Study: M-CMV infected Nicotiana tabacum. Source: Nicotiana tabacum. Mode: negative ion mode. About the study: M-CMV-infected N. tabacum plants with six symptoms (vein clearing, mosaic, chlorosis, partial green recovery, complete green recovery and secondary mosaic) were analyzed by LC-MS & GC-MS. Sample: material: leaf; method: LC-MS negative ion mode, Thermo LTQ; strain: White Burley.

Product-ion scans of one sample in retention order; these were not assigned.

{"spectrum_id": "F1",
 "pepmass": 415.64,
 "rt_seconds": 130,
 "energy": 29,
 "masses": [206.05, 206.92, 207.96, 209.03, 326.18, 327.23, 328.33, 370.26, 371.23, 397.28],
 "heights": [92, 100, 95, 5, 10, 25, 11, 13, 31, 39]}

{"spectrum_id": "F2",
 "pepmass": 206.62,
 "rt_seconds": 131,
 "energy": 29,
 "masses": [117.91, 118.93, 120.00, 143.98, 145.04, 162.04, 163.00, 188.08, 189.05, 190.05],
 "heights": [4, 19, 11, 4, 7, 7, 100, 2, 6, 2]}

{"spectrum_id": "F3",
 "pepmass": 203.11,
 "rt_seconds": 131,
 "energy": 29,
 "masses": [115.73, 116.93, 141.77, 158.90, 160.10, 172.97, 185.88],
 "heights": [28, 2, 10, 100, 11, 3, 9]}

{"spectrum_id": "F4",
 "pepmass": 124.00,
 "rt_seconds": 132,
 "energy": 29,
 "masses": [59.79, 61.78, 79.50, 91.75, 103.83, 104.86, 105.81, 123.85],
 "heights": [2, 100, 90, 3, 8, 11, 3, 23]}

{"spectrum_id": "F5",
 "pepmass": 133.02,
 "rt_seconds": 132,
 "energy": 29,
 "masses": [83.80, 101.98, 114.82, 132.99],
 "heights": [1, 1, 2, 100]}

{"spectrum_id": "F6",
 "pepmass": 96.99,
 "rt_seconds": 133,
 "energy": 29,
 "masses": [52.74, 96.76],
 "heights": [3, 100]}

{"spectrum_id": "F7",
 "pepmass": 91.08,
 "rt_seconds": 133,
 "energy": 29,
 "masses": [88.84, 90.91],
 "heights": [1, 100]}

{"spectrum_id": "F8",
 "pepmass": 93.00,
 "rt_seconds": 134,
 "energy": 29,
 "masses": [58.95, 60.93, 61.98, 92.70],
 "heights": [1, 1, 1, 100]}

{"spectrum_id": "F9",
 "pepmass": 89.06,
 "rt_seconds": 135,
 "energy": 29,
 "masses": [88.07, 88.82],
 "heights": [20, 100]}

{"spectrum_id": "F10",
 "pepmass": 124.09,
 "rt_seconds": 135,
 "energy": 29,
 "masses": [59.72, 61.58, 79.56, 91.83, 92.88, 103.71, 104.80, 105.77, 123.80],
 "heights": [2, 100, 67, 3, 3, 3, 13, 2, 23]}

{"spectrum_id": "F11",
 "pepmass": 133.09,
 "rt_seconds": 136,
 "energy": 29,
 "masses": [101.98, 114.85, 132.91],
 "heights": [1, 3, 100]}

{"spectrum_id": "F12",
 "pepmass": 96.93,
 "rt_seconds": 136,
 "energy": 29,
 "masses": [52.74, 96.71],
 "heights": [3, 100]}

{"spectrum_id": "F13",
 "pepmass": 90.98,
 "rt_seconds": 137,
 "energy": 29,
 "masses": [58.96, 59.91, 89.05, 90.70],
 "heights": [1, 1, 1, 100]}

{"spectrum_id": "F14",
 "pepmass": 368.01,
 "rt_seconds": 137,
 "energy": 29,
 "masses": [118.84, 160.88, 178.93, 191.11, 250.26, 250.94, 349.65, 350.25],
 "heights": [3, 4, 100, 3, 4, 6, 11, 43]}

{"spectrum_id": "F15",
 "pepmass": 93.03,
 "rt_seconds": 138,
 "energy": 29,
 "masses": [60.05, 72.89, 92.80],
 "heights": [1, 1, 100]}

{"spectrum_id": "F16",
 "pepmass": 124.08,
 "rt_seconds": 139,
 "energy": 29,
 "masses": [61.75, 79.61, 91.69, 92.84, 103.91, 104.85, 105.75, 123.90],
 "heights": [100, 72, 2, 4, 4, 11, 2, 22]}

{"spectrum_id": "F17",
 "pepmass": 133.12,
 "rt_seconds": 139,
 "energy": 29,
 "masses": [101.95, 114.62, 132.86],
 "heights": [1, 2, 100]}

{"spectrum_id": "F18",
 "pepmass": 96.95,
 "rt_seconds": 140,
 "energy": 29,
 "masses": [52.72, 96.73],
 "heights": [3, 100]}

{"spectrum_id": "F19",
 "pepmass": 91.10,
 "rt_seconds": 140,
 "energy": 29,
 "masses": [58.92, 70.92, 90.81],
 "heights": [1, 1, 100]}

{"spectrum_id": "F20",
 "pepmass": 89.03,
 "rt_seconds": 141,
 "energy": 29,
 "masses": [88.01, 88.86],
 "heights": [18, 100]}

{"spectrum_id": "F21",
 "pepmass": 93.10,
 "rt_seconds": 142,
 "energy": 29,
 "masses": [91.84, 92.83],
 "heights": [5, 100]}

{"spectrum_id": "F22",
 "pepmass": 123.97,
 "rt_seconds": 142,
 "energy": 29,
 "masses": [60.16, 61.77, 79.65, 91.67, 92.92, 103.85, 104.95, 123.94],
 "heights": [2, 100, 84, 5, 4, 4, 20, 25]}

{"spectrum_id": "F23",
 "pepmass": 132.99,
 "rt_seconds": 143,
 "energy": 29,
 "masses": [83.90, 101.00, 101.89, 114.18, 114.80, 132.99],
 "heights": [2, 1, 1, 1, 3, 100]}

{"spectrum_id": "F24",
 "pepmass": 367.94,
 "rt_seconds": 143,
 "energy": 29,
 "masses": [179.05, 190.96, 320.04, 350.09],
 "heights": [10, 2, 2, 100]}

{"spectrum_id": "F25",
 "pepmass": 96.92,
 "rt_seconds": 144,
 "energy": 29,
 "masses": [52.71, 63.92, 96.64],
 "heights": [4, 1, 100]}

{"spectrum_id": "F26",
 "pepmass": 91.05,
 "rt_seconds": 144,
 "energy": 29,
 "masses": [58.89, 60.97, 90.77],
 "heights": [1, 1, 100]}

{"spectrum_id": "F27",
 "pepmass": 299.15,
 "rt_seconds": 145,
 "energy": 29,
 "masses": [88.85, 100.80, 112.97, 118.85, 124.84, 130.92, 142.84, 160.84, 178.88, 282.13],
 "heights": [21, 17, 36, 58, 6, 17, 47, 32, 100, 5]}

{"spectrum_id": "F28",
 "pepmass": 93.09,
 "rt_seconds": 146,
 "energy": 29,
 "masses": [92.26, 92.87],
 "heights": [16, 100]}

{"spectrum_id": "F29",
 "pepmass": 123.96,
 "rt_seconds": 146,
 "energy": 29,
 "masses": [61.79, 79.53, 90.80, 91.83, 103.76, 104.82, 105.75, 123.92],
 "heights": [100, 83, 2, 2, 3, 12, 3, 30]}

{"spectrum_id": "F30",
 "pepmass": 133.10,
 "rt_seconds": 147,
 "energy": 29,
 "masses": [83.95, 101.91, 114.77, 132.99],
 "heights": [1, 1, 3, 100]}

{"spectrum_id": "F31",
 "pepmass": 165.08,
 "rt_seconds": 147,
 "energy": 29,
 "masses": [73.72, 78.78, 101.89, 120.94, 132.96, 135.97, 136.89, 147.05, 148.90, 165.00],
 "heights": [13, 100, 15, 19, 22, 18, 38, 31, 24, 49]}

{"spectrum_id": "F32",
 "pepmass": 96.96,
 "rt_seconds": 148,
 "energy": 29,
 "masses": [52.01, 52.69, 96.67],
 "heights": [1, 2, 100]}

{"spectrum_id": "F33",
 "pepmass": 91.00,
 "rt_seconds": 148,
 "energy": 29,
 "masses": [70.91, 89.07, 90.73],
 "heights": [1, 1, 100]}

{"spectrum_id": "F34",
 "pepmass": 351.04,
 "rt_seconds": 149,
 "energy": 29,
 "masses": [112.93, 174.87, 230.98, 240.91, 249.06, 250.13, 267.11, 291.02, 333.01, 334.15],
 "heights": [9, 3, 9, 2, 100, 7, 4, 2, 22, 3]}

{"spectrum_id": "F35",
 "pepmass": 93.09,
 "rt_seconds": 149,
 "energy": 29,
 "masses": [73.90, 92.80],
 "heights": [1, 100]}

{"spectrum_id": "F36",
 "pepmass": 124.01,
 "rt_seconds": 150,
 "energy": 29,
 "masses": [59.55, 61.65, 79.57, 92.03, 92.97, 103.82, 104.76, 123.80],
 "heights": [3, 100, 75, 5, 3, 3, 10, 18]}

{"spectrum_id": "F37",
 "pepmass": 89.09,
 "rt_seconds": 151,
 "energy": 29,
 "masses": [87.75, 88.74],
 "heights": [11, 100]}

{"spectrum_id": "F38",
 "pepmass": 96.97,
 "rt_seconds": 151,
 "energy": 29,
 "masses": [52.69, 96.73],
 "heights": [3, 100]}

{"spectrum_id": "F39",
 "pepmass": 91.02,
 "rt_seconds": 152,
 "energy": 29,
 "masses": [70.95, 73.06, 90.85],
 "heights": [1, 1, 100]}

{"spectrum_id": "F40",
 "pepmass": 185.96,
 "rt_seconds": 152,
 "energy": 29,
 "masses": [90.71, 116.84, 123.99, 125.00, 141.00, 147.03, 147.96, 165.90, 166.98, 167.99],
 "heights": [18, 18, 46, 31, 28, 49, 40, 47, 100, 37]}

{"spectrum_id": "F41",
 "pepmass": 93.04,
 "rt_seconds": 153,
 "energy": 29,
 "masses": [91.98, 92.75],
 "heights": [13, 100]}

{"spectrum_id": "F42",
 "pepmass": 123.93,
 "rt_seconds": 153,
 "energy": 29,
 "masses": [59.72, 61.66, 79.57, 91.66, 92.87, 103.79, 104.71, 105.78, 123.83],
 "heights": [5, 100, 85, 2, 3, 4, 12, 3, 35]}

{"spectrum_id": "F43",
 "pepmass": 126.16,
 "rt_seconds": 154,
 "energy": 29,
 "masses": [124.85, 125.86],
 "heights": [18, 100]}

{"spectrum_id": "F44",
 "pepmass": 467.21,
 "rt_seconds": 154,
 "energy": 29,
 "masses": [240.88, 241.91, 257.07, 409.14, 410.23],
 "heights": [63, 4, 5, 100, 14]}

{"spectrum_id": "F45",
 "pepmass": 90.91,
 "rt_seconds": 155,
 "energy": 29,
 "masses": [70.92, 72.91, 89.24, 90.83],
 "heights": [1, 1, 2, 100]}

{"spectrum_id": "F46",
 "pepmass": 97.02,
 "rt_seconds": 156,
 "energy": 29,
 "masses": [52.73, 96.68],
 "heights": [3, 100]}

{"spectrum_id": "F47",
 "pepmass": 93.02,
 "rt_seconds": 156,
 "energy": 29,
 "masses": [72.89, 92.79],
 "heights": [1, 100]}

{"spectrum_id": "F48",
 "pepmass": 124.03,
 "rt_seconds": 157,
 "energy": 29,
 "masses": [59.80, 61.61, 78.32, 79.69, 91.84, 103.69, 104.97, 105.81, 123.88],
 "heights": [2, 100, 3, 78, 2, 3, 11, 2, 32]}

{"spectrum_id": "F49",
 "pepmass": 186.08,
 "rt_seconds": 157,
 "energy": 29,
 "masses": [91.72, 92.86, 115.77, 123.88, 124.97, 147.07, 148.01, 165.90, 166.96, 167.94],
 "heights": [25, 18, 18, 37, 28, 37, 46, 36, 100, 51]}

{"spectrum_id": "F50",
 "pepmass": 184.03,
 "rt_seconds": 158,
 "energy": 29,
 "masses": [88.89, 120.85, 138.94, 139.96, 140.94, 145.93, 146.89, 154.87, 164.89, 165.92],
 "heights": [55, 19, 42, 19, 18, 30, 28, 19, 63, 100]}

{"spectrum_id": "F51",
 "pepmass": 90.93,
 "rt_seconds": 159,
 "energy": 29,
 "masses": [89.99, 90.74],
 "heights": [13, 100]}

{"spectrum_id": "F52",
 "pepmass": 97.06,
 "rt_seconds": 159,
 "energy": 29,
 "masses": [52.76, 96.77],
 "heights": [3, 100]}

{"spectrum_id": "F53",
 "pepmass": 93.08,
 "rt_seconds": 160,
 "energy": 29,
 "masses": [92.70],
 "heights": [100]}

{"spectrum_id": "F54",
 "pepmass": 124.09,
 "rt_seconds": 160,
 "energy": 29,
 "masses": [59.79, 61.75, 79.56, 91.93, 103.77, 104.71, 105.91, 123.84],
 "heights": [2, 100, 78, 3, 4, 11, 4, 29]}

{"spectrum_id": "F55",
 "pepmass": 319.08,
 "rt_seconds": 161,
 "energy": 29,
 "masses": [137.94, 138.98, 181.93, 183.15, 184.06, 184.94, 257.05, 275.05, 301.06, 301.96],
 "heights": [100, 3, 38, 11, 66, 3, 5, 9, 8, 2]}

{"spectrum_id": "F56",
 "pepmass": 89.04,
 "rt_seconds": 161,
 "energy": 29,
 "masses": [75.92, 88.75],
 "heights": [1, 100]}

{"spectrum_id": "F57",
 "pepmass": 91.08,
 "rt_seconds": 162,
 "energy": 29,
 "masses": [88.91, 90.89],
 "heights": [1, 100]}

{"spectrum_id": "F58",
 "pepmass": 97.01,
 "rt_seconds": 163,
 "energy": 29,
 "masses": [52.65, 96.61],
 "heights": [3, 100]}

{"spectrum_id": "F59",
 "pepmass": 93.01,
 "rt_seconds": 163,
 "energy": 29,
 "masses": [91.70, 92.69],
 "heights": [8, 100]}

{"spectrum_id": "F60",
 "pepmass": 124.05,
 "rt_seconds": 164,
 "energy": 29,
 "masses": [59.67, 61.74, 79.54, 91.85, 103.89, 104.84, 105.82, 123.88],
 "heights": [4, 100, 71, 4, 4, 13, 2, 26]}

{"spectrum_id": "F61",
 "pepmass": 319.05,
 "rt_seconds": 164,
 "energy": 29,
 "masses": [122.88, 137.98, 181.93, 182.91, 184.08, 185.01, 257.17, 275.03, 301.13, 301.99],
 "heights": [3, 100, 37, 8, 65, 3, 7, 9, 8, 2]}

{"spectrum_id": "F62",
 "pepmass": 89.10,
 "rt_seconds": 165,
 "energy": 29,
 "masses": [87.74, 88.76],
 "heights": [9, 100]}

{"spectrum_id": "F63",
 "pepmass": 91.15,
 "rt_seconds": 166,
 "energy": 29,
 "masses": [89.77, 90.84],
 "heights": [5, 100]}

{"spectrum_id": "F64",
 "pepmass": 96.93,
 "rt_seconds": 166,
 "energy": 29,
 "masses": [52.66, 96.61],
 "heights": [3, 100]}

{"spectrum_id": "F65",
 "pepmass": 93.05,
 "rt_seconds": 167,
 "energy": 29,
 "masses": [73.75, 89.86, 92.72],
 "heights": [1, 1, 100]}

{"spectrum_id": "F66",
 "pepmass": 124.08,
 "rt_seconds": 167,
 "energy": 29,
 "masses": [59.67, 61.77, 79.58, 90.87, 91.75, 92.84, 103.79, 104.90, 123.85],
 "heights": [3, 100, 79, 2, 3, 2, 6, 14, 26]}

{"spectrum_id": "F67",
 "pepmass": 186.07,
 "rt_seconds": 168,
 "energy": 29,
 "masses": [91.90, 123.04, 123.80, 124.89, 140.84, 146.90, 147.99, 165.89, 166.91, 168.06],
 "heights": [18, 19, 47, 42, 18, 36, 44, 41, 100, 54]}

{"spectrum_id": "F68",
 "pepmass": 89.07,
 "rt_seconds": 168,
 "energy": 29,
 "masses": [74.93, 88.78],
 "heights": [1, 100]}

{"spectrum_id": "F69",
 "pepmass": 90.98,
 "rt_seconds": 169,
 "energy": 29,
 "masses": [70.89, 72.97, 76.89, 90.84],
 "heights": [1, 1, 1, 100]}

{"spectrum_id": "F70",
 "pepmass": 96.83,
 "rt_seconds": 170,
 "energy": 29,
 "masses": [52.70, 96.69],
 "heights": [3, 100]}

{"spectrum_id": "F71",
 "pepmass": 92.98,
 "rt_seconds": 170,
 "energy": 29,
 "masses": [71.93, 92.76],
 "heights": [1, 100]}

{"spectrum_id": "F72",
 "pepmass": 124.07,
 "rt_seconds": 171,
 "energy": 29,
 "masses": [61.72, 79.69, 91.77, 92.74, 103.86, 105.00, 123.84],
 "heights": [100, 87, 2, 2, 4, 9, 24]}

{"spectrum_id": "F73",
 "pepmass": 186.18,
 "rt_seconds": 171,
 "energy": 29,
 "masses": [90.76, 91.91, 121.81, 123.93, 124.95, 147.04, 148.00, 165.85, 166.93, 167.95],
 "heights": [29, 40, 23, 55, 36, 52, 56, 32, 100, 80]}

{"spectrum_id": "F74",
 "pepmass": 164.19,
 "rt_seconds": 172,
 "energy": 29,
 "masses": [59.73, 74.75, 119.82, 120.84, 132.94, 135.94, 137.02, 146.80, 148.95, 163.89],
 "heights": [100, 25, 26, 45, 28, 27, 37, 50, 73, 79]}

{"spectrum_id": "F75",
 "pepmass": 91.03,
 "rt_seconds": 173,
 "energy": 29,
 "masses": [72.97, 90.79],
 "heights": [1, 100]}

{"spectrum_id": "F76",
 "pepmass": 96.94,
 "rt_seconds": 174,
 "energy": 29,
 "masses": [52.75, 96.84],
 "heights": [3, 100]}

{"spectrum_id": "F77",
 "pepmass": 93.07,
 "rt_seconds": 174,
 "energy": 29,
 "masses": [73.92, 92.80],
 "heights": [1, 100]}

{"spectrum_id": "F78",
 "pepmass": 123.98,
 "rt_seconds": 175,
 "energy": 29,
 "masses": [61.76, 79.52, 91.88, 104.01, 104.81, 105.64, 123.83],
 "heights": [100, 78, 4, 6, 15, 3, 34]}

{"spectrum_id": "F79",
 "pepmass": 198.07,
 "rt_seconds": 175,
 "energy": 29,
 "masses": [180.92, 181.96, 197.97],
 "heights": [100, 2, 3]}

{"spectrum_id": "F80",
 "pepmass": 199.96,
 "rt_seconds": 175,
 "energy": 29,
 "masses": [181.15, 182.01, 182.95, 183.95],
 "heights": [2, 30, 100, 4]}

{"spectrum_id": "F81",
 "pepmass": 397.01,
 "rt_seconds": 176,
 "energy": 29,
 "masses": [197.89],
 "heights": [100]}

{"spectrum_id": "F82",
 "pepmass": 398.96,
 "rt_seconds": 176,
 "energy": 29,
 "masses": [198.00, 199.02, 200.05],
 "heights": [100, 52, 46]}

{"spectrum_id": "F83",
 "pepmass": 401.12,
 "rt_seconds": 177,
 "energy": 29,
 "masses": [148.86, 160.95, 197.97, 199.05, 200.04, 200.99, 269.14, 293.17],
 "heights": [2, 3, 29, 30, 100, 27, 23, 3]}

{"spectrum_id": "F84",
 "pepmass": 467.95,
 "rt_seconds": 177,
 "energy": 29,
 "masses": [180.96, 197.93],
 "heights": [11, 100]}

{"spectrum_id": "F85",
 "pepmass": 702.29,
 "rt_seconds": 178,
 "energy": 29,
 "masses": [487.15, 519.32, 520.45, 626.30, 627.27, 658.41, 670.22, 671.39, 684.30, 685.37],
 "heights": [26, 36, 8, 54, 22, 7, 100, 28, 37, 11]}

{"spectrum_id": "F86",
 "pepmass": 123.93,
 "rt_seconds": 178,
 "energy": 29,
 "masses": [61.17, 61.77, 79.09, 79.70, 90.76, 91.92, 92.83, 103.86, 104.74, 123.91],
 "heights": [5, 100, 19, 64, 3, 4, 4, 7, 18, 28]}

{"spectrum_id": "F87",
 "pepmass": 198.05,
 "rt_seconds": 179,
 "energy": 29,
 "masses": [180.92, 181.99],
 "heights": [100, 10]}

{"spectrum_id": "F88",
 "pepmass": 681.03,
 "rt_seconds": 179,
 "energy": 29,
 "masses": [357.24, 519.03],
 "heights": [9, 100]}

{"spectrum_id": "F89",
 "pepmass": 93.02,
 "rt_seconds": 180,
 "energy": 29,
 "masses": [59.93, 72.02, 92.82],
 "heights": [1, 1, 100]}

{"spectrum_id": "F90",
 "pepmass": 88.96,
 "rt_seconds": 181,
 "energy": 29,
 "masses": [70.88, 88.74],
 "heights": [1, 100]}

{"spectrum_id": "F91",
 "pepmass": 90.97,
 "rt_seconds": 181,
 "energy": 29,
 "masses": [58.90, 77.08, 88.93, 90.70],
 "heights": [1, 1, 1, 100]}

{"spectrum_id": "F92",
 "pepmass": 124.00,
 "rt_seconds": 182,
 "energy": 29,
 "masses": [59.80, 61.65, 79.52, 91.69, 92.89, 103.81, 104.80, 105.89, 123.87],
 "heights": [2, 100, 92, 5, 4, 7, 11, 4, 36]}

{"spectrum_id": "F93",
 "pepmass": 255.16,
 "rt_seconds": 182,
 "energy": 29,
 "masses": [211.06, 212.11, 213.08, 224.91, 237.20, 239.91, 240.53, 241.13, 255.15],
 "heights": [6, 29, 5, 3, 4, 100, 4, 18, 78]}

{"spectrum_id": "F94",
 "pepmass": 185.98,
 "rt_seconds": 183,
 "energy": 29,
 "masses": [90.90, 91.91, 123.94, 124.91, 141.03, 146.96, 147.87, 165.96, 167.05, 168.05],
 "heights": [23, 27, 41, 29, 26, 48, 33, 53, 100, 38]}

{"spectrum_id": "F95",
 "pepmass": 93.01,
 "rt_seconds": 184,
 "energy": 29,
 "masses": [73.81, 92.72],
 "heights": [1, 100]}

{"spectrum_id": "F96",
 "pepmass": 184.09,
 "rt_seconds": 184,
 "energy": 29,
 "masses": [88.87, 119.83, 138.95, 141.04, 145.94, 146.95, 154.10, 155.02, 164.84, 166.01],
 "heights": [43, 20, 36, 28, 35, 22, 16, 19, 65, 100]}

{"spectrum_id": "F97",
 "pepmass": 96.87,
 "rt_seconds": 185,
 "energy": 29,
 "masses": [52.74, 96.70],
 "heights": [3, 100]}

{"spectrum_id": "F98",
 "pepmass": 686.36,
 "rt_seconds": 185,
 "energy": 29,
 "masses": [610.51, 654.34, 655.39],
 "heights": [4, 100, 30]}

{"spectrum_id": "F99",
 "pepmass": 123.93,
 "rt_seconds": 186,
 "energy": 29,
 "masses": [59.87, 61.74, 78.49, 79.67, 90.64, 91.81, 104.08, 104.88, 106.00, 123.96],
 "heights": [5, 100, 2, 82, 3, 5, 8, 13, 3, 39]}

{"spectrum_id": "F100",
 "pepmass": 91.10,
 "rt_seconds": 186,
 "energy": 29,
 "masses": [70.91, 90.71],
 "heights": [1, 100]}

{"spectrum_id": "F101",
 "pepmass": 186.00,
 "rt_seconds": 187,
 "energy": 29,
 "masses": [91.76, 123.96, 124.95, 141.02, 146.00, 146.88, 147.81, 165.96, 166.92, 167.96],
 "heights": [23, 39, 25, 27, 19, 40, 42, 33, 100, 43]}

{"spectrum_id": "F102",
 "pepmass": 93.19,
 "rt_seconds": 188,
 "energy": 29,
 "masses": [73.92],
 "heights": [100]}

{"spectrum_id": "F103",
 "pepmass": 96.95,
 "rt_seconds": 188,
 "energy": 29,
 "masses": [52.66, 96.72],
 "heights": [4, 100]}

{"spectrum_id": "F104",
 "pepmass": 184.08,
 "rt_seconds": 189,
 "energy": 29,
 "masses": [88.76, 114.76, 122.91, 138.88, 139.83, 140.88, 146.03, 146.99, 164.91, 165.91],
 "heights": [59, 20, 21, 50, 41, 24, 35, 37, 89, 100]}

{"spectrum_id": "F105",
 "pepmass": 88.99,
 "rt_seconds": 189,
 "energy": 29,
 "masses": [58.89, 88.67],
 "heights": [1, 100]}

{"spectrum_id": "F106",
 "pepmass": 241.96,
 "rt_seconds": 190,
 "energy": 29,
 "masses": [224.88, 225.89],
 "heights": [100, 3]}

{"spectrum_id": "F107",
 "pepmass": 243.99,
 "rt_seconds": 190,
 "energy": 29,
 "masses": [226.08, 226.97, 227.98],
 "heights": [10, 100, 5]}

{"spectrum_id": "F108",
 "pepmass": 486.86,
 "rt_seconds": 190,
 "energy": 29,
 "masses": [224.93, 227.02, 241.95, 243.00, 243.87],
 "heights": [5, 4, 100, 12, 90]}

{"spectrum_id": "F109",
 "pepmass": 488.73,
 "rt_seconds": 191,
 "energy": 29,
 "masses": [226.99, 241.96, 242.96, 243.88, 244.95],
 "heights": [3, 52, 18, 100, 17]}

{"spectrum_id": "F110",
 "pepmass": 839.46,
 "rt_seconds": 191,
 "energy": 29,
 "masses": [682.35, 747.43, 748.57, 779.37, 780.39, 789.49, 807.37, 808.38, 821.38, 822.43],
 "heights": [4, 15, 7, 89, 27, 9, 100, 38, 28, 9]}

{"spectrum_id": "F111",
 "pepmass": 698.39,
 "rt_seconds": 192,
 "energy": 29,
 "masses": [666.28, 667.30],
 "heights": [100, 32]}

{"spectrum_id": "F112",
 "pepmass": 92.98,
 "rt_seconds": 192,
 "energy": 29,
 "masses": [72.91, 73.95, 92.78],
 "heights": [1, 1, 100]}

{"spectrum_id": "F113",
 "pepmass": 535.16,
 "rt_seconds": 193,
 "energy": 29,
 "masses": [435.26, 503.10, 504.19, 517.23],
 "heights": [2, 100, 13, 9]}

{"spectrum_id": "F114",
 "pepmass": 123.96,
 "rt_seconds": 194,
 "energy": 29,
 "masses": [59.79, 61.72, 79.53, 90.85, 91.97, 92.79, 103.87, 104.79, 105.80, 123.85],
 "heights": [3, 100, 76, 4, 5, 3, 7, 22, 4, 42]}

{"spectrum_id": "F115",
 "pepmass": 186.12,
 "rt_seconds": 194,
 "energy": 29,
 "masses": [90.90, 92.87, 123.78, 124.98, 145.82, 146.80, 147.92, 165.82, 166.89, 167.97],
 "heights": [26, 27, 68, 38, 29, 37, 48, 31, 100, 57]}

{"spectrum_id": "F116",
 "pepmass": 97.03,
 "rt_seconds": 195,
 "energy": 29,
 "masses": [52.59, 96.68],
 "heights": [4, 100]}

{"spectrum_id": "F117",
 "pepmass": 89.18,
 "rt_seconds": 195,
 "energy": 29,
 "masses": [87.99, 88.93],
 "heights": [8, 100]}

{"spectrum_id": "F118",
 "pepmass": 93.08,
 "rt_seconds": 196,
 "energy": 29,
 "masses": [60.75, 92.77],
 "heights": [1, 100]}
